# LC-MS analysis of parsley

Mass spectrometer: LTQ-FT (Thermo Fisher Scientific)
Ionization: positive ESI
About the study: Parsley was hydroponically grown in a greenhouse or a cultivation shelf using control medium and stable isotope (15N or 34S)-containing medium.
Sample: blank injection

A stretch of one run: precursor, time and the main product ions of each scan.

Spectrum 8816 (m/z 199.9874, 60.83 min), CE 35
[
158.9124 [100]
]

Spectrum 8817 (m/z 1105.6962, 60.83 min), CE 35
[
844.3038 [37]
962.4946 [100]
]

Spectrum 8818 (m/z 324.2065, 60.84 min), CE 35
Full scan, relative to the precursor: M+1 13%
[
268.1263 [74]
269.1810 [100]
307.1080 [12]
]

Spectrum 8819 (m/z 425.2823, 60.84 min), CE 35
[
175.0540 [22]
195.0387 [10]
210.1622 [17]
211.1739 [16]
251.0781 [10]
253.0398 [10]
281.2586 [13]
309.3303 [12]
311.2482 [12]
352.1598 [12]
353.2762 [16]
365.3840 [15]
367.4126 [50]
375.7818 [12]
379.1543 [34]
381.1608 [36]
384.1026 [62]
385.2025 [12]
388.7862 [29]
390.3455 [11]
395.4578 [14]
397.1107 [12]
405.8535 [20]
406.6828 [53]
407.4031 [100]
408.4870 [24]
416.1729 [25]
416.8081 [12]
]

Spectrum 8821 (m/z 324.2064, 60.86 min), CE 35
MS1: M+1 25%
[
212.2148 [3]
268.1449 [59]
269.2420 [100]
307.1739 [10]
]

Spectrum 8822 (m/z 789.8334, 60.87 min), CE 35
[
416.5090 [100]
419.1756 [12]
649.1642 [31]
669.5480 [7]
674.6279 [10]
693.3192 [6]
712.5515 [53]
734.8547 [11]
736.7328 [8]
742.5830 [9]
743.7349 [26]
748.9246 [3]
753.9295 [22]
758.0989 [61]
764.0798 [85]
767.3859 [14]
769.5206 [24]
770.3582 [8]
771.0849 [42]
772.0809 [34]
777.6358 [20]
]

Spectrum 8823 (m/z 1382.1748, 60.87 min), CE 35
[
488.8965 [67]
1336.9771 [56]
1338.3320 [36]
1355.3235 [100]
]

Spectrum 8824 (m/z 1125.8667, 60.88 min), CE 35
[
702.8239 [22]
770.8442 [42]
793.3738 [86]
839.2129 [19]
1042.9817 [100]
1089.7561 [83]
1090.4219 [59]
1107.1434 [54]
1108.0997 [30]
]

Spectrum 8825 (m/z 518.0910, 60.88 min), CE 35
[
211.1542 [26]
212.1467 [6]
226.7696 [13]
255.2604 [20]
266.0562 [5]
279.9608 [8]
303.1083 [23]
323.1225 [5]
342.3424 [5]
373.3055 [7]
387.2481 [13]
413.6672 [15]
423.4733 [8]
424.8455 [10]
432.4706 [35]
435.3524 [39]
447.5397 [7]
453.7966 [15]
472.2741 [8]
473.4813 [6]
476.9557 [16]
483.3779 [11]
492.6874 [6]
499.5472 [50]
500.4368 [100]
501.5835 [33]
502.3151 [30]
503.2783 [28]
]

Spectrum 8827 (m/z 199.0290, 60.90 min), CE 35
[
69.0620 [14]
72.0148 [4]
78.9302 [6]
80.9585 [13]
82.9902 [27]
84.1160 [4]
85.9538 [4]
92.9517 [15]
95.0065 [12]
96.9534 [27]
100.0103 [11]
107.0362 [13]
111.1193 [9]
114.0564 [10]
121.0880 [15]
125.0019 [5]
128.0185 [6]
138.0269 [3]
142.0707 [4]
157.9610 [100]
163.1546 [6]
180.9978 [7]
]

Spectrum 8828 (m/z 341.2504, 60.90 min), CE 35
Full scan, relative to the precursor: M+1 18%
[
120.8694 [5]
160.9107 [3]
247.0807 [4]
323.2337 [100]
]

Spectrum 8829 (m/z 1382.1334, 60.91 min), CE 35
[
1235.7767 [34]
1323.5149 [100]
1380.5663 [25]
]

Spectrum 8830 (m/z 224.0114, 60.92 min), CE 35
[
153.0737 [4]
182.8730 [100]
200.8677 [14]
205.2628 [5]
207.0531 [19]
208.1288 [19]
]

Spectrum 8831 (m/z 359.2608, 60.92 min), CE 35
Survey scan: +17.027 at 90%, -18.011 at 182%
[
251.2687 [9]
255.0955 [6]
275.0349 [4]
297.1796 [3]
313.3384 [7]
317.8710 [11]
323.2719 [28]
331.3759 [4]
340.7868 [85]
341.3894 [100]
342.2430 [3]
]

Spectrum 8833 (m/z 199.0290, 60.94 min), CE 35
[
67.0117 [5]
69.0053 [14]
71.9933 [6]
79.0353 [7]
80.9499 [15]
81.9456 [3]
82.9786 [29]
85.0662 [3]
85.9712 [4]
93.0671 [13]
94.9894 [14]
96.9034 [33]
107.0239 [15]
109.1156 [4]
111.0179 [16]
114.0878 [9]
121.1113 [15]
125.0282 [5]
128.0697 [10]
135.1040 [7]
139.0830 [4]
157.8940 [100]
163.1355 [5]
180.0877 [4]
181.1537 [7]
]

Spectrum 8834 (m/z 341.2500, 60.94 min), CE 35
[
109.1496 [3]
149.1187 [3]
323.2176 [100]
]

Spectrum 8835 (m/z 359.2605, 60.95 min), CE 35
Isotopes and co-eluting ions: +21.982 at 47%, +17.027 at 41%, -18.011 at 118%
[
123.1365 [4]
177.2010 [3]
275.9874 [4]
297.8358 [3]
313.1534 [11]
317.9002 [6]
323.3155 [23]
340.6626 [71]
341.3645 [100]
350.6633 [4]
]

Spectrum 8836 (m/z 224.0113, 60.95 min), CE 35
[
152.1253 [3]
153.0831 [4]
182.9292 [100]
200.8487 [5]
205.1068 [8]
206.0877 [6]
207.0996 [26]
208.1011 [17]
]

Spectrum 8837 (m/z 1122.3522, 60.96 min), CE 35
[
643.1064 [5]
666.0657 [4]
677.9059 [7]
766.0427 [8]
770.1975 [5]
778.1289 [11]
779.2075 [7]
846.8326 [5]
878.0468 [36]
878.8285 [7]
890.0897 [42]
891.2029 [9]
990.1680 [100]
991.1299 [25]
]

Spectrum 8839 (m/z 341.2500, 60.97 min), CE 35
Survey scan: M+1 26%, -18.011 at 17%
[
120.9444 [3]
135.1303 [4]
247.2558 [4]
305.2338 [5]
323.2383 [100]
]

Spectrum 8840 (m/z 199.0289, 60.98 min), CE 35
[
66.8878 [7]
69.0478 [21]
71.0574 [4]
72.0314 [8]
78.9816 [7]
81.0216 [17]
83.0715 [34]
83.9570 [5]
86.0607 [9]
92.9851 [18]
94.9978 [17]
97.0335 [37]
100.0182 [14]
107.0625 [21]
109.0864 [5]
111.0346 [19]
114.0421 [12]
121.0528 [19]
125.0859 [9]
128.0162 [10]
135.0591 [5]
139.1148 [4]
142.0065 [4]
156.0919 [4]
157.8828 [100]
162.9987 [9]
180.1757 [8]
181.1387 [9]
]

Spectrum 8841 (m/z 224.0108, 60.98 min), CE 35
[
153.0328 [5]
165.0257 [3]
182.9707 [100]
200.9414 [5]
205.0609 [5]
207.0731 [23]
207.9600 [19]
]

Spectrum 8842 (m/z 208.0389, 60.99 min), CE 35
[
133.0747 [4]
138.0186 [6]
146.0033 [6]
151.0018 [7]
152.1155 [8]
166.9659 [100]
180.1818 [3]
184.9223 [26]
]

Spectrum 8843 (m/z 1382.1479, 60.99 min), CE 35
[
1363.7961 [60]
1365.4377 [100]
]

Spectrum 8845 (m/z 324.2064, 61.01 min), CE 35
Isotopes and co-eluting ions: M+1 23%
[
212.1296 [3]
268.1626 [100]
]

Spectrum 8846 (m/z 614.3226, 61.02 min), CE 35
[
254.9482 [18]
357.3936 [23]
379.1522 [7]
410.7452 [28]
417.0222 [9]
466.4273 [8]
470.6757 [46]
509.5660 [22]
534.3058 [19]
538.2485 [8]
543.5652 [22]
555.0407 [10]
557.2449 [6]
560.9870 [22]
565.4568 [13]
567.5919 [85]
571.1459 [15]
574.2123 [37]
577.4162 [24]
578.7817 [13]
582.2332 [33]
587.2304 [83]
595.5131 [53]
596.2176 [59]
596.9980 [72]
599.1725 [100]
601.8207 [38]
611.1937 [14]
]

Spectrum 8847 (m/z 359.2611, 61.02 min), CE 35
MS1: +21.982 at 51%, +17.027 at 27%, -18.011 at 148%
[
239.2969 [3]
313.3285 [4]
314.9567 [4]
317.8346 [15]
323.2243 [20]
341.3456 [100]
342.3329 [4]
350.0337 [3]
]

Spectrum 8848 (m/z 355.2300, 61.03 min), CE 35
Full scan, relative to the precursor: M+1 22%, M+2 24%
[
243.2020 [4]
267.1290 [4]
297.3055 [4]
313.8412 [38]
319.3091 [4]
326.3904 [17]
327.3666 [5]
331.4096 [4]
336.2659 [12]
337.2921 [100]
]

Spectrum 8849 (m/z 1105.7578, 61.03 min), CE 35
[
1033.3016 [38]
1037.4309 [40]
1060.2566 [33]
1074.2068 [67]
1079.8751 [100]
1088.0352 [51]
]

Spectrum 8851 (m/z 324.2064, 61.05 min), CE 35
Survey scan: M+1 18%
[
212.1704 [3]
268.1723 [100]
]

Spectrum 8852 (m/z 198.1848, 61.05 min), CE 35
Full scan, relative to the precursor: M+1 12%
[
67.0599 [20]
69.0093 [55]
70.9651 [16]
71.9966 [9]
79.0314 [30]
81.0753 [73]
83.1062 [100]
85.0371 [9]
86.0588 [18]
93.0203 [41]
94.9717 [56]
97.1293 [99]
100.0823 [34]
106.9846 [62]
110.1458 [7]
111.0386 [43]
113.9902 [38]
121.0844 [57]
124.0191 [9]
125.0941 [29]
128.1522 [20]
135.0223 [24]
139.0553 [11]
142.1417 [14]
157.0142 [40]
163.0367 [16]
169.9412 [8]
180.1764 [36]
]

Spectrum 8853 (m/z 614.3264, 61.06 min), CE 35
[
210.1523 [11]
271.1971 [10]
346.9908 [10]
351.4045 [29]
357.3858 [44]
381.1140 [17]
396.1444 [22]
414.1918 [27]
415.3791 [15]
443.9608 [20]
486.4410 [79]
491.9686 [38]
492.9987 [7]
500.5290 [30]
509.4914 [40]
530.8013 [10]
533.5519 [10]
539.5176 [18]
556.3426 [10]
569.7849 [14]
571.0123 [7]
573.4427 [27]
578.0316 [19]
585.5210 [23]
593.5671 [11]
596.1603 [91]
596.8193 [100]
603.1286 [53]
]

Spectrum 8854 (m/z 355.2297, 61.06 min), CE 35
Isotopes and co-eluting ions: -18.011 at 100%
[
243.1670 [5]
308.8781 [3]
313.8136 [50]
326.3443 [13]
327.3806 [8]
331.1255 [3]
331.8419 [6]
337.2980 [100]
]

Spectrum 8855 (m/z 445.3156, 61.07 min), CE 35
[
167.0847 [9]
219.2035 [4]
227.1433 [100]
303.1783 [5]
371.7861 [4]
399.2954 [7]
403.4388 [5]
427.1281 [16]
]

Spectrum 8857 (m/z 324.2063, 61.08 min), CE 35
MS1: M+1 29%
[
268.1602 [100]
]

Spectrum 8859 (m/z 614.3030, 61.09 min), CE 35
[
215.8757 [12]
237.2692 [10]
287.8839 [7]
325.3638 [9]
360.0946 [14]
363.6567 [12]
422.0419 [19]
483.4701 [8]
499.3237 [8]
523.8560 [12]
526.7122 [8]
532.0534 [14]
537.2397 [9]
541.6690 [14]
544.6973 [10]
555.3285 [23]
567.9726 [77]
569.7945 [26]
573.2471 [43]
578.6374 [17]
582.8442 [27]
588.1202 [7]
589.7322 [15]
595.7991 [100]
596.6097 [55]
597.4843 [12]
601.3741 [9]
605.2809 [50]
]

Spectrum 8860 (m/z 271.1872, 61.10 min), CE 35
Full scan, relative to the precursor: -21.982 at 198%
[
146.9601 [8]
197.0942 [6]
225.1532 [4]
229.9739 [9]
235.2484 [5]
253.2401 [100]
]

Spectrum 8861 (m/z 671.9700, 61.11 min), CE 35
[
266.0673 [14]
356.2117 [10]
357.2913 [31]
392.1856 [22]
436.2640 [35]
499.1680 [13]
523.9755 [9]
529.2994 [14]
535.8914 [11]
542.2217 [14]
549.1563 [8]
550.4329 [31]
556.8227 [12]
573.4597 [11]
585.4861 [44]
603.8080 [9]
611.3758 [47]
613.3311 [17]
626.0660 [66]
627.0845 [22]
633.1595 [14]
640.3118 [21]
643.3561 [11]
644.5032 [59]
645.8542 [61]
653.0760 [100]
654.2968 [71]
655.1342 [23]
]

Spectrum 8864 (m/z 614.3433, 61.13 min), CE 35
[
221.1722 [6]
223.0972 [8]
307.3108 [9]
325.1281 [11]
360.1989 [16]
367.1759 [8]
383.3221 [7]
405.1493 [10]
407.9907 [32]
429.8557 [6]
432.3255 [6]
441.9140 [6]
469.2237 [10]
501.0515 [7]
509.7198 [9]
530.6946 [7]
549.2681 [15]
552.1160 [13]
554.7057 [10]
555.8093 [24]
567.7957 [95]
568.6290 [23]
571.8162 [21]
578.3146 [28]
591.2816 [8]
595.6691 [100]
596.4814 [63]
597.3693 [30]
]

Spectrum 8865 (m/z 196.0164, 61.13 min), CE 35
[
109.9548 [4]
111.1452 [3]
133.1731 [8]
135.0192 [4]
136.9867 [7]
137.9855 [87]
139.0445 [14]
150.9350 [8]
152.0185 [12]
154.9523 [100]
173.0116 [5]
177.1052 [6]
178.1046 [5]
]

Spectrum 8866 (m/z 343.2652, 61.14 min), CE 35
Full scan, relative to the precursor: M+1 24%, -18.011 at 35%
[
307.2636 [5]
314.2676 [6]
325.3137 [100]
]

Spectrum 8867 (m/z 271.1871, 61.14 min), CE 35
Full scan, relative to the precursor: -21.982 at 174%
[
94.9753 [8]
120.9835 [5]
146.9269 [6]
173.0931 [6]
229.1447 [5]
230.0354 [5]
235.0669 [4]
243.2659 [3]
253.2293 [100]
]

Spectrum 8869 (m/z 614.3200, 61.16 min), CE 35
[
176.9990 [23]
256.9168 [25]
286.9561 [19]
298.2741 [11]
339.1610 [33]
443.6738 [23]
480.7514 [11]
491.4459 [16]
509.8229 [14]
514.1052 [18]
528.4236 [26]
541.1659 [12]
550.3431 [32]
553.1010 [12]
554.6229 [45]
558.1647 [74]
567.9312 [100]
571.1249 [51]
572.3778 [52]
573.0793 [45]
575.9885 [21]
577.6197 [80]
578.3170 [22]
581.5124 [13]
595.6905 [70]
596.5213 [41]
597.2158 [32]
605.1777 [81]
]

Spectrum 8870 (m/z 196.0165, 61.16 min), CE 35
[
84.0163 [3]
95.0231 [4]
126.0455 [4]
134.0030 [3]
138.1635 [84]
138.9971 [18]
150.9821 [3]
151.8685 [5]
153.0799 [4]
153.9945 [3]
154.9701 [100]
159.0854 [5]
168.0786 [4]
172.7866 [7]
176.9847 [7]
177.9996 [17]
]

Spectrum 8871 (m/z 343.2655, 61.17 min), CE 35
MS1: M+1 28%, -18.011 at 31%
[
307.2413 [4]
315.3725 [3]
325.2840 [100]
]

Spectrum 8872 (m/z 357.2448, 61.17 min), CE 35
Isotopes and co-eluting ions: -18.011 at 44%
[
263.1457 [3]
315.9675 [8]
321.1776 [10]
339.3107 [100]
]

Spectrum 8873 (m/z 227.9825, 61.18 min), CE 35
[
186.8634 [100]
210.2237 [4]
]

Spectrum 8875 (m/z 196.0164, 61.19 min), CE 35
[
88.9866 [3]
95.1337 [6]
135.1353 [5]
137.9728 [84]
139.0378 [12]
151.1656 [8]
152.0815 [8]
154.9915 [100]
167.0105 [3]
172.9154 [4]
177.1640 [11]
178.1296 [7]
186.9786 [4]
]

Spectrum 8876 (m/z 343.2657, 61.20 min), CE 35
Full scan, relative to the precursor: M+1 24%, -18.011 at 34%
[
307.1706 [4]
325.2527 [100]
]

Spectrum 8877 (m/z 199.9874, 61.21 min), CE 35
[
158.9119 [100]
]

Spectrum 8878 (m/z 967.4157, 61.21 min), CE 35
[
713.4413 [64]
751.4856 [36]
810.9581 [100]
847.4162 [83]
921.5280 [21]
930.6255 [64]
931.2307 [34]
940.2437 [63]
946.6802 [65]
948.7788 [19]
]
